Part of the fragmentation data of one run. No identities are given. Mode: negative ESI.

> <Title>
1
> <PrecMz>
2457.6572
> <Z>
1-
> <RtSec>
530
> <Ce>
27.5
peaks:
197.699 (rel. int. 16)
254.425 (rel. int. 17)
255.234 (rel. int. 24)
303.233 (rel. int. 100)
642.645 (rel. int. 22)
766.539 (rel. int. 55)

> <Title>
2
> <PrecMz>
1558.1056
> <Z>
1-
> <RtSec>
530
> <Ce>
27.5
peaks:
113.029 (rel. int. 8)
121.994 (rel. int. 9)
136.473 (rel. int. 12)
140.022 (rel. int. 10)
172.323 (rel. int. 11)
188.790 (rel. int. 10)
214.726 (rel. int. 12)
227.843 (rel. int. 11)
253.217 (rel. int. 57)
255.234 (rel. int. 100)
256.237 (rel. int. 19)
303.233 (rel. int. 81)
304.237 (rel. int. 29)
501.531 (rel. int. 18)
649.597 (rel. int. 19)
709.522 (rel. int. 18)
716.529 (rel. int. 22)
717.531 (rel. int. 25)

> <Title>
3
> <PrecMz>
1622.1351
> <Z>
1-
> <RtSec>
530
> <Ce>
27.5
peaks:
115.268 (rel. int. 8)
142.188 (rel. int. 10)
144.782 (rel. int. 9)
190.580 (rel. int. 9)
235.754 (rel. int. 10)
239.602 (rel. int. 11)
250.154 (rel. int. 10)
255.234 (rel. int. 39)
284.825 (rel. int. 11)
303.233 (rel. int. 100)
304.236 (rel. int. 25)
322.044 (rel. int. 12)
480.315 (rel. int. 18)
615.467 (rel. int. 17)
627.454 (rel. int. 16)
766.540 (rel. int. 38)
767.550 (rel. int. 17)
1278.093 (rel. int. 14)
1284.795 (rel. int. 16)

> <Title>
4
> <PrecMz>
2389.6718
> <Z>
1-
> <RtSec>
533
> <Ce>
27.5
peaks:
224.070 (rel. int. 2)
255.233 (rel. int. 40)
256.237 (rel. int. 3)
259.243 (rel. int. 6)
303.233 (rel. int. 100)
304.236 (rel. int. 8)
480.310 (rel. int. 11)
766.540 (rel. int. 46)
767.543 (rel. int. 9)

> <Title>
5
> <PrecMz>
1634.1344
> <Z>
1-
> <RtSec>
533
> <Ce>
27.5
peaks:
168.044 (rel. int. 2)
224.070 (rel. int. 2)
255.234 (rel. int. 20)
259.243 (rel. int. 6)
281.249 (rel. int. 23)
303.233 (rel. int. 100)
480.311 (rel. int. 6)
506.328 (rel. int. 6)
766.541 (rel. int. 19)
792.556 (rel. int. 18)

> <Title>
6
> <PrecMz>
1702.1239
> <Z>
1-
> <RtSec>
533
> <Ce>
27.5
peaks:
215.227 (rel. int. 64)
251.057 (rel. int. 60)
303.231 (rel. int. 100)
520.153 (rel. int. 78)
659.561 (rel. int. 97)
783.868 (rel. int. 75)
955.533 (rel. int. 76)
1014.164 (rel. int. 90)

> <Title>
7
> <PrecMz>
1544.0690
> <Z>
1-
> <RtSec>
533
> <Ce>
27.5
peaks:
118.337 (rel. int. 21)
169.268 (rel. int. 20)
225.001 (rel. int. 22)
238.291 (rel. int. 25)
255.234 (rel. int. 100)
283.244 (rel. int. 45)
327.234 (rel. int. 99)
497.853 (rel. int. 24)
527.986 (rel. int. 29)
596.274 (rel. int. 26)
727.828 (rel. int. 25)
1108.769 (rel. int. 27)

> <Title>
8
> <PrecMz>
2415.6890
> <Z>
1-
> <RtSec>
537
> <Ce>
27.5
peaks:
224.070 (rel. int. 3)
255.233 (rel. int. 22)
259.243 (rel. int. 5)
281.249 (rel. int. 14)
303.233 (rel. int. 100)
304.236 (rel. int. 8)
480.311 (rel. int. 6)
506.321 (rel. int. 4)
766.539 (rel. int. 30)
767.546 (rel. int. 4)
792.555 (rel. int. 15)
793.565 (rel. int. 3)
982.719 (rel. int. 3)
1134.274 (rel. int. 3)
1269.432 (rel. int. 3)

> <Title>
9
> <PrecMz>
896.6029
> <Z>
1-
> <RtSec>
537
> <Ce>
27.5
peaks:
62.945 (rel. int. 6)
89.025 (rel. int. 100)
91.975 (rel. int. 54)
112.987 (rel. int. 48)
113.128 (rel. int. 6)
281.248 (rel. int. 10)
303.232 (rel. int. 8)
350.043 (rel. int. 8)
371.688 (rel. int. 8)
387.226 (rel. int. 7)
710.653 (rel. int. 10)

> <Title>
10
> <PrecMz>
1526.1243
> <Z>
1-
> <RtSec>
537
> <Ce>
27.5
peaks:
115.499 (rel. int. 30)
180.066 (rel. int. 28)
255.232 (rel. int. 45)
303.234 (rel. int. 100)
373.323 (rel. int. 32)
440.842 (rel. int. 33)
462.356 (rel. int. 33)
625.270 (rel. int. 36)
1326.861 (rel. int. 35)
1423.222 (rel. int. 36)
1435.609 (rel. int. 39)

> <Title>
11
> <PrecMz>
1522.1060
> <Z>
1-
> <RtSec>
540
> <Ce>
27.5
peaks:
236.547 (rel. int. 29)
288.292 (rel. int. 100)
376.180 (rel. int. 30)
466.998 (rel. int. 32)
498.438 (rel. int. 38)
594.385 (rel. int. 35)
740.544 (rel. int. 43)
849.173 (rel. int. 33)
852.063 (rel. int. 40)
973.191 (rel. int. 37)
1127.627 (rel. int. 34)

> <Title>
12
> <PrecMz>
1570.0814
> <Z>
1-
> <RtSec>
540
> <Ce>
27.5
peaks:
110.992 (rel. int. 40)
128.103 (rel. int. 39)
137.837 (rel. int. 53)
160.306 (rel. int. 47)
163.520 (rel. int. 49)
227.024 (rel. int. 66)
232.638 (rel. int. 57)
239.324 (rel. int. 61)
465.452 (rel. int. 76)
539.043 (rel. int. 94)
600.063 (rel. int. 83)
605.846 (rel. int. 80)
1077.915 (rel. int. 89)
1149.093 (rel. int. 100)

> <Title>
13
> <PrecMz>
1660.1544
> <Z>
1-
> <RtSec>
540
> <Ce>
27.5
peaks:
128.389 (rel. int. 3)
140.067 (rel. int. 3)
154.254 (rel. int. 4)
169.268 (rel. int. 4)
204.318 (rel. int. 4)
250.781 (rel. int. 5)
259.242 (rel. int. 7)
281.249 (rel. int. 53)
282.251 (rel. int. 7)
303.233 (rel. int. 100)
304.236 (rel. int. 28)
355.542 (rel. int. 5)
506.326 (rel. int. 12)
542.380 (rel. int. 7)
792.555 (rel. int. 19)
793.563 (rel. int. 17)
948.419 (rel. int. 7)

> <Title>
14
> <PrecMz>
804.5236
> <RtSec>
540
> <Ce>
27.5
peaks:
168.044 (rel. int. 6)
224.070 (rel. int. 3)
255.233 (rel. int. 37)
256.237 (rel. int. 36)
257.240 (rel. int. 13)
279.233 (rel. int. 99)
280.237 (rel. int. 100)
281.239 (rel. int. 42)
327.232 (rel. int. 2)
481.313 (rel. int. 4)
482.317 (rel. int. 4)
744.547 (rel. int. 11)

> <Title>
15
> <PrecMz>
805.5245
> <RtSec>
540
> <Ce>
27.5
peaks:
91.974 (rel. int. 3)
168.044 (rel. int. 6)
224.070 (rel. int. 3)
255.234 (rel. int. 28)
256.237 (rel. int. 33)
257.240 (rel. int. 19)
258.242 (rel. int. 6)
279.233 (rel. int. 78)
280.237 (rel. int. 100)
281.240 (rel. int. 57)
282.243 (rel. int. 16)
327.234 (rel. int. 3)
328.236 (rel. int. 2)
481.313 (rel. int. 3)
482.318 (rel. int. 3)
483.319 (rel. int. 3)
745.547 (rel. int. 10)

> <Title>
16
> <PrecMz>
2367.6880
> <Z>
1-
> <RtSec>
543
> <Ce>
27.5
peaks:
168.044 (rel. int. 3)
171.371 (rel. int. 2)
191.338 (rel. int. 3)
230.131 (rel. int. 2)
255.234 (rel. int. 38)
256.237 (rel. int. 3)
260.773 (rel. int. 3)
279.233 (rel. int. 100)
279.262 (rel. int. 5)
280.237 (rel. int. 10)
281.248 (rel. int. 23)
303.233 (rel. int. 52)
304.237 (rel. int. 6)
459.159 (rel. int. 4)
480.312 (rel. int. 10)
602.549 (rel. int. 3)
725.631 (rel. int. 4)
742.540 (rel. int. 44)
743.547 (rel. int. 13)
792.556 (rel. int. 21)
1153.751 (rel. int. 4)
1197.826 (rel. int. 5)
1854.980 (rel. int. 5)

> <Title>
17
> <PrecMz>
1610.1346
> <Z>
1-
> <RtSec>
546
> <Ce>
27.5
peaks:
158.853 (rel. int. 2)
168.044 (rel. int. 4)
192.907 (rel. int. 3)
224.071 (rel. int. 3)
255.233 (rel. int. 32)
259.244 (rel. int. 6)
279.202 (rel. int. 4)
279.233 (rel. int. 100)
281.249 (rel. int. 41)
293.051 (rel. int. 3)
303.233 (rel. int. 89)
480.309 (rel. int. 7)
493.565 (rel. int. 3)
506.324 (rel. int. 9)
643.622 (rel. int. 3)
661.551 (rel. int. 4)
678.223 (rel. int. 3)
689.829 (rel. int. 4)
742.541 (rel. int. 33)
792.556 (rel. int. 32)
1158.012 (rel. int. 4)

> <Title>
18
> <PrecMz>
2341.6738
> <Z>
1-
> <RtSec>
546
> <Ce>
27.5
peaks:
191.692 (rel. int. 4)
197.659 (rel. int. 4)
245.044 (rel. int. 5)
255.233 (rel. int. 49)
256.237 (rel. int. 7)
259.244 (rel. int. 6)
279.233 (rel. int. 100)
286.133 (rel. int. 6)
303.234 (rel. int. 39)
304.236 (rel. int. 6)
480.312 (rel. int. 12)
488.399 (rel. int. 6)
564.040 (rel. int. 7)
614.333 (rel. int. 7)
742.538 (rel. int. 42)
766.542 (rel. int. 12)
1133.914 (rel. int. 7)

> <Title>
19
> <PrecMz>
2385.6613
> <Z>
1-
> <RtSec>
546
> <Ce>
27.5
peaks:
214.345 (rel. int. 17)
247.203 (rel. int. 13)
253.907 (rel. int. 14)
279.233 (rel. int. 100)
726.131 (rel. int. 19)
742.540 (rel. int. 41)
1070.061 (rel. int. 20)
2294.482 (rel. int. 24)

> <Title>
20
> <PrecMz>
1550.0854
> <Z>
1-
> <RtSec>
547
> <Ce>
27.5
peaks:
110.013 (rel. int. 11)
151.894 (rel. int. 13)
177.657 (rel. int. 12)
194.127 (rel. int. 16)
211.266 (rel. int. 15)
255.232 (rel. int. 35)
268.030 (rel. int. 14)
275.080 (rel. int. 14)
279.233 (rel. int. 100)
687.348 (rel. int. 22)
742.534 (rel. int. 35)
1124.802 (rel. int. 20)
1397.601 (rel. int. 27)

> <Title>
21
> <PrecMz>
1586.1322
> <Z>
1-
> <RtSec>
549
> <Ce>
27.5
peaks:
168.044 (rel. int. 2)
255.233 (rel. int. 17)
279.233 (rel. int. 100)
281.249 (rel. int. 21)
303.233 (rel. int. 4)
480.308 (rel. int. 3)
506.324 (rel. int. 3)
742.541 (rel. int. 18)
768.556 (rel. int. 18)

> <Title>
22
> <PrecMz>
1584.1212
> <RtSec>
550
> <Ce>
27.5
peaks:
120.543 (rel. int. 3)
153.853 (rel. int. 4)
168.045 (rel. int. 5)
247.553 (rel. int. 5)
255.233 (rel. int. 58)
279.233 (rel. int. 100)
299.414 (rel. int. 4)
303.233 (rel. int. 84)
351.694 (rel. int. 4)
480.312 (rel. int. 12)
546.796 (rel. int. 6)
742.540 (rel. int. 27)
766.541 (rel. int. 30)
1114.891 (rel. int. 6)
1451.898 (rel. int. 7)

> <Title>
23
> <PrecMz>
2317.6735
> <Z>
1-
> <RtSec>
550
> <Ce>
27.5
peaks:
255.233 (rel. int. 32)
279.233 (rel. int. 100)
280.236 (rel. int. 8)
480.310 (rel. int. 6)
742.540 (rel. int. 48)
743.543 (rel. int. 9)

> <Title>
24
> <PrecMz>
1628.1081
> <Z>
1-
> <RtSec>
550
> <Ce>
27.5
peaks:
112.987 (rel. int. 100)
113.178 (rel. int. 5)
128.239 (rel. int. 5)
135.057 (rel. int. 6)
145.809 (rel. int. 6)
186.194 (rel. int. 8)
207.357 (rel. int. 7)
255.233 (rel. int. 9)
264.527 (rel. int. 8)
279.233 (rel. int. 46)
280.236 (rel. int. 13)
403.189 (rel. int. 9)
742.540 (rel. int. 17)
778.546 (rel. int. 10)
1405.673 (rel. int. 13)

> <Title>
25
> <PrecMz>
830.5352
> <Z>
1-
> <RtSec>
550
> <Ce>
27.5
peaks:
78.959 (rel. int. 2)
91.973 (rel. int. 3)
91.978 (rel. int. 2)
168.044 (rel. int. 6)
224.070 (rel. int. 4)
279.233 (rel. int. 100)
280.236 (rel. int. 97)
281.246 (rel. int. 62)
282.252 (rel. int. 41)
283.251 (rel. int. 15)
327.233 (rel. int. 20)
401.249 (rel. int. 2)
506.323 (rel. int. 3)
507.329 (rel. int. 4)
508.331 (rel. int. 3)
520.302 (rel. int. 4)
770.560 (rel. int. 10)

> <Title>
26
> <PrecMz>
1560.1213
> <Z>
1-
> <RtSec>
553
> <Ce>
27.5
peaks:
255.233 (rel. int. 32)
279.233 (rel. int. 100)
480.309 (rel. int. 7)
742.540 (rel. int. 37)

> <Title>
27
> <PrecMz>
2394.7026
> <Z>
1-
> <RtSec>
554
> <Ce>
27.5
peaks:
226.155 (rel. int. 18)
279.235 (rel. int. 100)
279.261 (rel. int. 20)
303.232 (rel. int. 52)
539.762 (rel. int. 23)
662.335 (rel. int. 25)
742.538 (rel. int. 37)
1521.406 (rel. int. 32)

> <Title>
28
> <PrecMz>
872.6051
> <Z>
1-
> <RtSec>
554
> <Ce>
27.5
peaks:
89.025 (rel. int. 100)
91.973 (rel. int. 28)
91.979 (rel. int. 19)
112.987 (rel. int. 59)
279.233 (rel. int. 25)
384.428 (rel. int. 10)

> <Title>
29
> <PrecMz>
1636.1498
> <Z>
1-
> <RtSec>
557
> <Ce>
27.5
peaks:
116.483 (rel. int. 7)
212.426 (rel. int. 10)
213.070 (rel. int. 10)
255.233 (rel. int. 13)
279.233 (rel. int. 100)
281.249 (rel. int. 48)
288.396 (rel. int. 11)
299.623 (rel. int. 12)
303.233 (rel. int. 73)
551.770 (rel. int. 14)
685.143 (rel. int. 14)
1153.467 (rel. int. 16)
1206.602 (rel. int. 18)
1297.202 (rel. int. 14)

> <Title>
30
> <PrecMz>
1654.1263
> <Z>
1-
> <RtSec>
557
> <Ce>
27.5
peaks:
144.937 (rel. int. 25)
186.900 (rel. int. 31)
205.001 (rel. int. 28)
211.402 (rel. int. 37)
231.594 (rel. int. 39)
279.234 (rel. int. 100)
281.250 (rel. int. 52)
336.315 (rel. int. 41)
444.411 (rel. int. 41)

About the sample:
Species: Mus musculus
Mass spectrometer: Thermo Q Exactive Orbitrap
Run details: treatment: dimethyl fumarate; medium: high-fat diet; material: blood plasma; chromatography: Reversed phase; Thermo Acclaim C30 (150 x 2.1mm,3um)
Dataset: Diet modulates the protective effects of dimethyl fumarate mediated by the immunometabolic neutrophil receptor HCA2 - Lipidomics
